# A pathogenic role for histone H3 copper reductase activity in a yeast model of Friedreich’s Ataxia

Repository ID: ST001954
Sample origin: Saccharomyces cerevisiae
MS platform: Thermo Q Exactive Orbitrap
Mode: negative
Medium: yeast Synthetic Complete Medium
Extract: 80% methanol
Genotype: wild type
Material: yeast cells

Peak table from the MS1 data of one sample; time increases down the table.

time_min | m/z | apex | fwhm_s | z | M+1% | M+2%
10.75 | 314.8760 | 2.0e5 | 12 | - | - | -
10.75 | 259.8386 | 1.9e5 | 9 | - | - | -
10.75 | 254.8932 | 1.5e5 | 12 | - | - | -
10.75 | 178.9112 | 1.5e5 | 9 | - | - | -
10.75 | 219.1742 | 1.4e5 | 182 | - | - | -
10.75 | 196.9147 | 1.3e5 | 13 | - | - | -
10.75 | 276.8410 | 1.3e5 | 12 | - | - | -
10.75 | 197.9213 | 1.3e5 | 15 | - | - | -
10.75 | 124.9535 | 1.2e5 | 12 | - | - | -
10.75 | 406.0144 | 1.1e5 | 12 | - | - | -
10.75 | 196.9523 | 9.6e4 | 12 | - | - | -
10.75 | 136.9385 | 6.7e4 | 19 | - | - | -
10.75 | 199.1691 | 6.2e4 | 133 | - | - | -
10.75 | 197.8843 | 5.6e4 | 15 | - | - | -
10.75 | 218.9038 | 5.3e4 | 19 | - | - | -
10.75 | 112.0025 | 3.8e4 | 87 | - | - | -
10.80 | 194.9568 | 1.2e6 | 15 | - | - | -
10.80 | 96.9550 | 1.1e6 | 12 | - | - | -
10.80 | 194.8981 | 7.5e5 | 12 | - | - | -
10.80 | 96.9328 | 7.4e5 | 12 | - | - | -
10.80 | 292.8940 | 7.3e5 | 12 | - | - | -
10.80 | 96.9835 | 6.6e5 | 12 | - | - | -
10.80 | 194.8528 | 5.1e5 | 12 | - | - | -
10.80 | 96.9537 | 4.7e5 | 12 | - | - | -
10.80 | 96.9515 | 4.6e5 | 12 | - | - | -
10.80 | 96.9449 | 4.1e5 | 9 | - | - | -
10.80 | 194.9081 | 3.6e5 | 15 | - | - | -
10.80 | 424.9834 | 3.5e5 | 12 | - | - | -
10.80 | 308.0471 | 3.4e5 | 19 | - | - | -
10.80 | 196.8842 | 2.5e5 | 15 | - | - | -
10.80 | 98.9653 | 1.7e5 | 65 | - | - | -
10.80 | 185.9633 | 8.6e4 | 139 | - | - | -
10.80 | 152.9162 | 6.9e4 | 16 | - | - | -
10.80 | 314.8631 | 5.1e4 | 16 | - | - | -
10.80 | 182.9360 | 4.8e4 | 66 | - | - | -
10.80 | 193.0606 | 4.6e4 | 105 | - | - | -
10.85 | 96.9489 | 7.6e5 | 19 | - | - | -
10.85 | 402.9936 | 6.4e5 | 15 | 1 | 12 | -
10.85 | 247.0562 | 5.1e5 | 12 | - | - | -
10.85 | 580.9265 | 4.3e5 | 12 | - | - | -
